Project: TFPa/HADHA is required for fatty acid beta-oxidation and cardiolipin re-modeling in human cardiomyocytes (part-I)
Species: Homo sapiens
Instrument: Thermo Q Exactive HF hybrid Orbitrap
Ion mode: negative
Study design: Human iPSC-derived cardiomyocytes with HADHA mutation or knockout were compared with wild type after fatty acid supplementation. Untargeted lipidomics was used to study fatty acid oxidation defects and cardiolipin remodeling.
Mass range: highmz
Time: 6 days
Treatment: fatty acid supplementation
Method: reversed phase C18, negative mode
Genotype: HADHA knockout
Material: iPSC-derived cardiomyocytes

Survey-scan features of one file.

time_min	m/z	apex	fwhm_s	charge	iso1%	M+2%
5.74	1598.214	3.2e4	3	1	102	-
5.74	1567.165	2.9e4	6	-	-	-
5.74	1652.194	2.1e4	4	1	86	57
5.74	1661.170	1.8e4	2	-	-	-
5.74	1525.180	1.1e5	3	-	-	-
5.74	1510.180	4.8e4	2	1	106	-
5.74	1557.140	4.0e4	7	1	75	-
5.74	1640.230	3.0e4	3	1	117	-
5.75	1602.211	1.1e5	3	1	94	-
5.75	1579.142	9.9e4	5	-	-	-
5.75	1682.235	7.2e4	3	1	104	-
5.75	1593.195	4.7e4	2	-	-	-
5.75	1685.222	4.7e4	3	-	-	-
5.75	1211.042	3.6e4	2	1	93	37
5.75	1401.045	3.6e4	6	-	-	-
5.75	1647.142	2.8e4	4	1	71	-
5.75	1660.187	1.8e4	3	-	-	-
5.75	1239.772	1.8e4	7	1	33	-
5.75	1550.090	6.5e4	5	1	101	-
5.75	1574.209	4.7e4	5	-	-	-
5.75	1671.181	2.9e4	4	1	85	-
5.75	1658.199	2.6e4	3	-	-	-
5.75	1630.195	2.1e4	4	1	99	-
5.75	1394.096	7.5e4	3	1	85	43
5.75	1526.184	4.8e4	3	-	-	-
5.75	1584.178	2.0e4	3	1	82	-
5.76	1527.181	3.0e4	3	-	-	-
5.76	1575.219	4.2e4	4	-	-	-
5.76	1608.166	2.6e4	5	1	73	-
5.76	1618.227	1.0e5	3	1	67	-
5.76	1604.185	5.6e4	4	-	-	-
5.76	1646.155	3.8e4	6	-	-	-
5.76	1698.228	2.0e4	3	1	97	95
5.76	1633.211	2.0e4	2	-	-	-
5.76	1360.113	1.7e4	3	1	91	42
5.76	1605.164	5.7e4	3	1	68	-
5.76	1534.144	3.9e4	4	1	87	-
5.76	1334.097	2.7e4	2	1	76	-
5.76	1560.183	2.5e4	3	1	96	-
5.76	1632.202	2.4e4	4	1	99	73
5.77	1536.199	1.1e5	2	1	91	49
5.77	1580.154	9.7e4	6	1	63	-
5.77	1423.121	8.2e4	3	-	-	-
5.77	1448.042	7.9e4	3	1	91	-
5.77	1586.177	3.5e4	3	-	-	-
5.77	1258.067	3.2e4	2	1	63	-
5.77	1353.042	2.6e4	3	1	20	-
5.77	1686.217	2.5e4	3	1	57	-
5.77	1628.220	1.9e4	2	-	-	-
5.77	1511.113	1.8e4	2	-	-	-
5.77	1465.060	1.7e4	3	-	-	-
5.78	1424.124	2.2e4	2	-	-	-
5.78	1585.154	2.2e4	3	-	-	-
5.78	1372.016	5.1e4	2	1	73	37
5.78	1442.058	3.0e4	4	1	82	-
5.78	1464.053	2.0e4	3	-	-	-
5.78	1419.063	5.0e4	4	-	-	-
5.78	1642.235	3.3e4	5	-	-	-
5.78	1583.149	2.6e4	5	-	-	-
5.78	1277.059	2.1e4	4	-	-	-
5.78	1435.092	1.8e4	5	-	-	-
5.79	1553.202	1.8e4	1	-	-	-
5.79	1451.062	6.5e4	3	-	-	-
5.79	1418.059	5.1e4	3	-	-	-
5.79	1584.144	2.3e4	3	-	-	-
5.79	1292.856	2.1e4	4	-	-	-
5.79	1285.085	1.8e4	4	1	47	-
5.79	1629.221	1.7e4	2	-	-	-
5.79	1594.151	3.8e4	6	1	94	97
5.79	1307.095	3.3e4	5	-	-	-
5.79	1331.100	3.1e4	6	-	-	-
5.79	1643.238	3.0e4	5	1	51	-
5.79	1939.342	2.9e4	2	1	95	-
5.79	1500.071	2.7e4	2	1	104	-
5.79	1597.135	2.5e4	2	1	62	36
5.79	1276.056	2.4e4	4	-	-	-
5.79	1933.350	2.4e4	4	1	105	74
5.79	1572.150	1.8e4	2	-	-	-
5.79	1961.332	1.8e4	2	1	103	88
5.80	1345.834	1.2e5	3	1	73	35
5.80	1294.067	4.6e4	3	1	89	38
5.80	1331.817	3.4e4	3	1	84	-
5.80	1600.233	2.6e4	2	1	77	-
5.80	1620.160	2.4e4	3	-	-	-
5.80	1318.066	2.2e4	4	1	73	-
5.80	1398.029	1.2e5	2	1	92	45
5.80	1209.734	1.1e5	4	1	67	-
5.80	1629.967	1.8e4	4	1	56	-
5.80	1466.058	4.1e4	3	1	75	-
5.81	1477.076	1.3e5	5	-	-	-
5.81	1515.158	9.5e4	6	1	35	-
5.81	1468.072	7.1e4	3	1	81	-
5.81	1987.347	3.4e4	3	1	117	74
5.81	1621.161	2.3e4	2	1	77	-
5.81	1313.931	1.9e4	4	1	113	-
5.82	1965.364	7.7e4	3	1	142	76
5.82	1516.066	4.6e4	2	-	-	-
5.82	1889.286	3.7e4	3	1	118	73
5.82	1607.172	2.7e4	6	-	-	-
5.82	1628.964	2.2e4	4	-	-	-
